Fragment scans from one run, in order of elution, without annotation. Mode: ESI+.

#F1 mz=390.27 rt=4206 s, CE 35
181.871,44
222.956,68
247.082,35
265.131,83
274.196,31
300.099,40
300.904,31
305.116,34
324.180,35
341.252,999
345.234,81
348.839,44
351.751,40
355.130,625
359.216,115
372.443,367
373.140,270
380.778,26

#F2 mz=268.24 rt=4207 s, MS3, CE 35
212.077,999
252.137,80

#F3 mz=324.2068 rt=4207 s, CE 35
268.155,999
306.255,29

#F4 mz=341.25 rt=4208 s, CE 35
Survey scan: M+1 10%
247.150,47
255.248,33
285.164,24
305.204,46
323.331,999

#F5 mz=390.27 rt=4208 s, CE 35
229.142,22
282.248,32
323.034,26
337.268,25
341.283,999
348.763,21
355.211,499
358.996,155
373.327,131

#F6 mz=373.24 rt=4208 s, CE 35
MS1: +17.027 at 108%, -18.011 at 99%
209.124,20
214.918,31
233.287,64
243.097,82
253.075,70
269.113,22
279.295,163
281.271,83
282.087,171
287.127,55
301.204,55
302.955,55
310.314,39
327.403,197
355.314,999

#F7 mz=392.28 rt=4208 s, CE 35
137.082,128
140.966,120
148.941,182
149.912,452
165.169,225
167.974,136
228.968,143
261.197,279
261.876,120
280.046,256
330.688,139
339.410,142
343.119,999
347.796,113
357.092,385
361.213,271
374.375,275
375.302,329

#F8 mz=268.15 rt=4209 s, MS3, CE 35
212.038,999
252.332,76

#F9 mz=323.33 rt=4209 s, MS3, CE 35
129.101,137
134.968,163
148.939,182
150.714,192
157.098,570
160.973,179
165.190,221
182.981,307
189.049,142
197.178,205
215.554,187
235.281,177
245.222,379
247.212,650
267.174,356
281.178,221
287.305,595
305.342,999

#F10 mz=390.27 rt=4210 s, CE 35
154.972,32
176.143,45
185.114,46
226.974,34
238.027,47
290.070,131
295.347,41
313.072,42
327.198,51
337.370,75
340.763,160
341.378,999
353.905,78
355.174,468
357.765,32
359.198,218
371.168,34
373.117,498

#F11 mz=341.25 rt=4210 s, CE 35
134.878,20
187.214,25
234.875,24
240.167,31
247.213,45
270.770,20
283.000,27
300.173,22
305.132,35
323.328,999

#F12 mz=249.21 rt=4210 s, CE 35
100.906,27
109.075,44
117.010,126
130.865,21
153.077,43
158.846,79
173.000,999
174.950,97
176.126,35
185.151,33
193.243,46
203.122,77
204.852,106
220.995,37
231.036,217
233.023,20
239.014,45

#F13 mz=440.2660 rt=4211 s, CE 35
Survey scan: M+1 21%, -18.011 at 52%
188.835,159
197.188,175
240.014,170
281.304,528
323.296,303
330.052,171
346.224,263
353.311,768
354.352,146
365.952,154
387.177,372
399.471,999
400.485,509
404.345,183
409.449,222
422.282,965
423.500,305
431.518,337

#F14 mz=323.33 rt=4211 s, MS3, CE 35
123.082,66
125.105,140
135.233,132
137.414,190
149.082,92
169.157,257
183.113,107
197.124,304
205.082,153
207.206,149
224.973,78
244.733,46
245.337,172
247.407,162
287.066,255
287.868,92
305.250,999
309.259,97

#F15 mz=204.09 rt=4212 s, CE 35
96.969,56
113.992,645
121.990,22
125.983,375
126.944,53
137.997,307
143.938,843
144.918,51
149.994,95
156.040,294
162.080,28
168.040,999
174.041,22
186.038,480

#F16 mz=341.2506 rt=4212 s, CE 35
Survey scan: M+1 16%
120.885,29
122.964,28
135.174,21
136.952,22
147.080,21
148.945,20
173.140,44
187.074,23
211.126,21
231.167,31
247.253,77
254.075,21
295.319,40
305.156,40
323.329,999

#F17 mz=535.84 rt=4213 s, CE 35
279.258,67
336.183,245
368.974,85
419.304,67
429.489,101
430.173,63
431.243,58
445.430,53
448.256,101
463.411,273
468.318,106
472.295,242
473.251,53
488.370,72
517.527,999
518.730,69
526.388,190
527.002,159

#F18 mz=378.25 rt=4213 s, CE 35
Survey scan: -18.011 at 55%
121.088,186
122.983,90
154.989,126
159.067,78
200.912,94
210.977,132
212.245,99
249.144,91
296.786,138
317.697,187
325.288,279
329.052,151
336.036,219
337.007,160
342.904,363
356.403,200
360.171,999
361.257,422

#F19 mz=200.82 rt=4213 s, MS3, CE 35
154.966,999
156.843,282

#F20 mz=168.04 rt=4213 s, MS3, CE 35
108.988,51
109.841,519
112.037,125
121.855,128
126.064,999
137.969,194
149.180,50
150.018,326

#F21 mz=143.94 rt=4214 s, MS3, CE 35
125.994,999

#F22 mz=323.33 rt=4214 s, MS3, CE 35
128.979,126
143.011,118
147.132,141
149.029,114
166.934,193
169.014,522
171.133,215
183.139,348
197.082,331
219.323,121
226.940,387
245.108,512
247.199,154
269.246,117
276.987,253
281.415,150
287.207,140
305.364,999

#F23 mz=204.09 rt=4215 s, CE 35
95.949,90
96.919,52
109.882,57
113.939,373
125.902,522
127.066,61
138.119,165
143.988,815
145.005,37
150.006,70
156.007,174
162.141,59
167.979,999
175.051,32
186.047,462

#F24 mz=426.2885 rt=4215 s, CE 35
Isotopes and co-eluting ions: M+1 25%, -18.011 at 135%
181.217,135
267.776,155
297.896,106
339.095,131
352.275,151
367.452,209
372.320,264
377.351,256
381.823,410
385.008,377
385.884,117
390.889,493
394.818,140
397.904,331
399.188,172
404.690,285
408.321,999
409.288,441

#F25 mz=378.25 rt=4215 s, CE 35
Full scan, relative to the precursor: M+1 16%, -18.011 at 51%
124.996,79
139.170,127
177.152,110
199.066,77
233.940,157
247.823,75
258.246,262
288.041,221
300.226,71
307.348,74
309.356,71
315.255,81
329.018,76
342.698,462
346.977,107
348.158,69
360.165,382
361.193,999

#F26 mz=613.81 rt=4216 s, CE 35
295.201,724
311.213,602
341.200,493
419.312,235
428.274,400
433.179,164
485.835,999
517.299,122
529.736,599
569.229,734
577.574,713
584.117,412

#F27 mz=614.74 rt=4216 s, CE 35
351.864,248
371.409,339
477.466,146
481.273,242
507.313,582
519.441,367
532.207,287
551.189,366
553.539,399
554.354,196
559.870,192
568.781,387
578.090,757
585.009,860
596.928,999
597.713,384
598.456,608
608.537,146

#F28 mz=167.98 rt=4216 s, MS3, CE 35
98.943,90
107.834,167
109.909,653
111.916,44
122.209,28
125.930,999
126.999,177
137.898,522
139.958,157
149.935,384

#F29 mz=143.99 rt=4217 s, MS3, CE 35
126.012,999

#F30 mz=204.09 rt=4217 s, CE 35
96.904,39
113.995,424
125.904,456
126.903,47
137.954,293
144.036,999
145.060,36
150.035,51
156.020,138
162.051,36
162.891,21
167.962,801
185.966,439
187.086,34

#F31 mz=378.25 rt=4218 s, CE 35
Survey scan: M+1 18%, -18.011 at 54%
137.101,78
142.889,115
156.894,92
175.029,73
181.111,102
195.131,98
197.986,80
217.068,131
277.258,93
285.245,91
288.954,132
329.229,232
337.238,156
341.911,149
342.849,436
356.415,145
360.221,999
361.146,323

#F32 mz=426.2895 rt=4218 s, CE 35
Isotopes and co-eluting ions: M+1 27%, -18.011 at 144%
187.002,569
239.055,125
284.982,367
336.027,263
339.371,415
363.367,209
366.245,303
378.683,236
381.455,298
390.436,125
408.140,579
409.231,999

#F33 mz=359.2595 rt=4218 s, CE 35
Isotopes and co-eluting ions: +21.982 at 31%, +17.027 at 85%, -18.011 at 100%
177.942,20
204.986,36
233.235,74
243.124,59
251.245,82
252.732,35
265.299,84
308.994,20
310.180,53
315.909,36
317.853,28
321.197,34
323.351,83
328.211,64
341.206,999
342.317,37

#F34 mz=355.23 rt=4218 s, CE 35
171.031,26
207.183,25
281.149,34
309.071,32
313.717,202
325.283,33
331.680,30
337.211,999
338.382,38

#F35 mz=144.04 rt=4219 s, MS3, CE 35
126.013,999

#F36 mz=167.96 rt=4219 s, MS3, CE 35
96.733,60
107.897,217
109.934,452
122.090,93
125.921,999
138.037,402
150.104,831

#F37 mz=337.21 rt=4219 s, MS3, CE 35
144.899,46
149.118,39
159.267,50
161.179,52
171.100,120
181.131,42
183.060,39
197.063,78
223.323,39
227.014,51
241.067,106
243.105,140
255.188,44
271.321,39
275.059,38
309.277,91
317.140,52
319.247,999

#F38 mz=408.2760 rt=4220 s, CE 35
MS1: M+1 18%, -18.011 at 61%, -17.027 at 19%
125.079,243
199.080,446
204.138,209
215.087,391
241.079,383
243.150,515
261.318,153
267.072,179
323.273,350
325.673,196
327.349,191
337.382,397
341.147,337
359.391,474
372.011,352
381.313,359
390.408,581
391.344,999

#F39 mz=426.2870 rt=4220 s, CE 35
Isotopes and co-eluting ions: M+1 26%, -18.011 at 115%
125.168,87
156.870,157
163.039,89
209.027,44
249.878,125
253.301,81
261.168,94
305.955,44
319.027,135
321.020,84
349.975,57
370.273,139
373.315,135
381.395,138
385.905,44
391.192,133
408.222,999
409.328,146

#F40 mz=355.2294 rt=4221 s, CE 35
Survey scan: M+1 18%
151.114,28
194.774,24
225.078,33
237.172,33
263.985,54
271.119,41
274.238,46
311.300,94
313.925,189
319.361,67
331.950,22
337.256,999

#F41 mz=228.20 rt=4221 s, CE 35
95.023,22
97.009,25
128.839,23
151.132,71
175.058,582
186.893,42
193.187,999
210.193,559
211.197,927

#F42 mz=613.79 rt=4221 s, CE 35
281.251,182
361.254,85
368.178,170
376.853,270
417.762,322
438.027,178
484.206,328
499.574,352
502.374,172
507.485,273
514.285,367
575.248,448
581.076,179
587.078,639
595.444,999

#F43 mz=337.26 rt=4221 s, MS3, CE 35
117.343,117
152.862,168
155.066,215
157.095,155
168.623,192
183.018,139
189.253,133
197.216,127
214.583,114
230.948,125
243.355,230
249.153,147
259.121,190
279.432,258
281.214,219
309.493,342
317.296,206
319.376,999

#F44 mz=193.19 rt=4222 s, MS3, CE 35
84.815,55
94.957,67
111.115,104
113.165,107
118.617,45
132.847,47
135.335,60
147.043,51
175.137,999

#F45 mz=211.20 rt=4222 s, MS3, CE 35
97.131,31
108.741,84
114.903,23
128.583,23
151.227,91
175.043,544
193.070,999

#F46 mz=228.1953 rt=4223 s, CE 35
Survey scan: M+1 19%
108.967,41
128.996,25
133.144,22
151.137,38
175.109,546
186.834,71
193.040,999
207.037,22
210.159,371
211.130,982

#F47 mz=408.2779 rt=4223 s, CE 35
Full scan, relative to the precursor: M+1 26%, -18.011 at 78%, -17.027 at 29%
125.136,186
138.979,408
191.217,129
205.051,181
243.195,196
255.059,126
291.898,251
295.995,64
318.865,319
323.304,160
333.269,212
341.172,463
367.151,226
372.662,139
379.890,727
390.147,470
391.023,999

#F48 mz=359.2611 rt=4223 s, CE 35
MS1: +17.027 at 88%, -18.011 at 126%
135.028,63
162.890,29
180.778,27
207.226,32
211.955,20
247.152,70
251.237,130
262.242,22
269.092,32
296.792,22
305.211,24
310.142,103
313.244,36
315.158,22
323.330,88
328.180,47
337.988,58
341.255,999

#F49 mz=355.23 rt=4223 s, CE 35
309.112,50
313.877,352
319.070,30
327.374,24
337.263,999

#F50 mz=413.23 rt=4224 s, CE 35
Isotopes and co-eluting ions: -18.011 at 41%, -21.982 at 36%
180.864,130
223.026,131
241.074,166
253.200,328
255.080,177
269.208,141
283.190,129
285.225,185
301.151,166
311.053,156
321.208,165
325.149,438
353.378,388
367.413,485
371.991,474
377.450,137
379.095,125
395.315,999

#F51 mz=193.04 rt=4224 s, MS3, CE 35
79.103,31
95.000,63
118.970,33
121.163,43
135.028,43
136.965,50
147.123,29
149.210,38
175.179,999

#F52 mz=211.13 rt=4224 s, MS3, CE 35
94.856,26
127.056,59
147.013,39
149.206,55
151.196,24
175.149,495
193.235,999

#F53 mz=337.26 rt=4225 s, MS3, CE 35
118.929,73
145.145,54
146.847,162
167.192,63
195.026,94
201.300,59
211.004,200
219.457,169
239.075,59
243.350,95
249.000,138
261.329,110
267.370,76
291.590,260
299.405,66
301.262,70
309.135,78
319.284,999

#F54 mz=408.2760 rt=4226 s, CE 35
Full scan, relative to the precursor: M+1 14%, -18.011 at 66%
126.991,86
197.172,97
205.136,87
210.853,103
242.885,39
281.212,84
301.330,42
319.284,148
323.262,48
325.345,45
340.397,38
341.230,152
353.822,135
357.097,103
372.709,268
380.466,98
390.269,999
391.113,108

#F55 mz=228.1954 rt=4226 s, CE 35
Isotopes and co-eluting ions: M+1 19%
109.071,42
133.162,25
151.146,24
175.076,613
186.943,53
193.105,999
211.169,825

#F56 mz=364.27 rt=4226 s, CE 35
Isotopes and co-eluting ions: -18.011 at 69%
120.957,118
127.141,164
159.174,152
174.976,112
196.837,123
203.149,280
209.180,139
257.195,282
274.035,259
277.197,204
287.243,88
292.057,94
301.085,107
305.244,304
319.028,125
346.138,999
347.185,306
355.847,226

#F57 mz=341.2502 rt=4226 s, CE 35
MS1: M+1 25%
294.068,20
307.135,37
325.251,999
326.147,26

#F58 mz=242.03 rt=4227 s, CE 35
110.936,21
127.022,26
128.030,24
200.954,999
214.136,31
220.890,34
223.239,54
224.256,66
230.897,133

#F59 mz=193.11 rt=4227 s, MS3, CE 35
108.893,28
113.196,27
119.103,27
121.052,25
135.071,88
147.000,26
149.180,31
175.145,999

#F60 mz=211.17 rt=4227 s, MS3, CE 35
94.873,34
109.037,22
121.250,25
129.049,21
134.738,21
137.168,25
140.929,22
175.166,546
193.178,999

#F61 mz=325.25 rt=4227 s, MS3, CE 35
109.047,41
122.990,66
137.095,72
141.259,33
142.900,33
144.931,29
149.645,41
150.899,39
172.970,54
185.068,43
193.355,53
211.242,111
225.223,118
247.161,363
279.168,29
289.263,81
305.392,36
307.199,999

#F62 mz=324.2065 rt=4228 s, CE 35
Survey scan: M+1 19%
268.162,999

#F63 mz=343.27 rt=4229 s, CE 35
253.202,33
255.079,21
307.233,22
325.249,999

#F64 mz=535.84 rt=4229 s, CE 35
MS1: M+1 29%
212.873,465
268.176,370
271.261,255
281.249,335
321.859,306
350.104,416
365.311,999
378.119,882
477.174,205
489.165,187
515.569,734
518.417,765

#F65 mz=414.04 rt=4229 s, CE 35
223.140,100
225.931,109
243.228,129
249.139,84
254.996,121
267.288,74
283.047,181
284.112,102
297.360,243
312.084,264
319.116,230
324.117,295
325.274,101
353.362,78
367.430,122
395.377,999
396.161,712
399.089,111

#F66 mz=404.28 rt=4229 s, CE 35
149.040,26
314.231,31
337.269,607
351.273,20
355.205,999
385.791,60
387.008,28

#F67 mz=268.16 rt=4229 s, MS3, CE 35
212.143,999
252.213,61

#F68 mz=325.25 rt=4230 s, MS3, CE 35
94.841,48
117.095,32
119.099,26
137.044,49
143.027,45
149.123,41
169.075,23
171.130,48
185.128,52
204.956,35
211.228,54
221.375,24
225.245,122
247.182,200
251.366,36
269.272,27
279.346,71
307.272,999

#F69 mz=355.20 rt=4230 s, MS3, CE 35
203.156,63
297.724,26
319.700,76
337.163,999
337.764,22

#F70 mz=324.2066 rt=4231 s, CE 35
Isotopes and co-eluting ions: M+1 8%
268.137,999

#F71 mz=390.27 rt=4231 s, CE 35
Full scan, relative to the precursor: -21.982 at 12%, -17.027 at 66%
228.954,35
254.775,34
302.120,87
322.248,25
341.307,999
355.201,669
359.095,361
362.884,132
373.399,300
385.020,21

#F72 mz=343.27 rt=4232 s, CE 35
294.117,30
307.211,21
325.221,999

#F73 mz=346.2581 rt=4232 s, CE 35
165.109,159
179.178,101
189.127,196
192.972,116
210.857,485
215.173,211
219.256,158
223.150,104
235.087,227
237.092,142
241.288,280
269.313,112
293.105,497
297.109,999
300.368,101
311.338,168
315.124,224
329.255,167

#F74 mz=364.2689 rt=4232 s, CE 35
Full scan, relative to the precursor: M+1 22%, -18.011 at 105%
123.113,156
133.047,98
156.854,92
175.171,95
184.827,168
208.235,104
227.025,94
245.216,153
260.036,106
277.169,110
283.256,217
293.355,91
305.100,309
319.233,187
323.157,134
329.084,205
346.059,999
347.156,745

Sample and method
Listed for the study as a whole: food metagenome, blank sample
Mass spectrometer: LTQ-FT (Thermo Fisher Scientific)
Sample: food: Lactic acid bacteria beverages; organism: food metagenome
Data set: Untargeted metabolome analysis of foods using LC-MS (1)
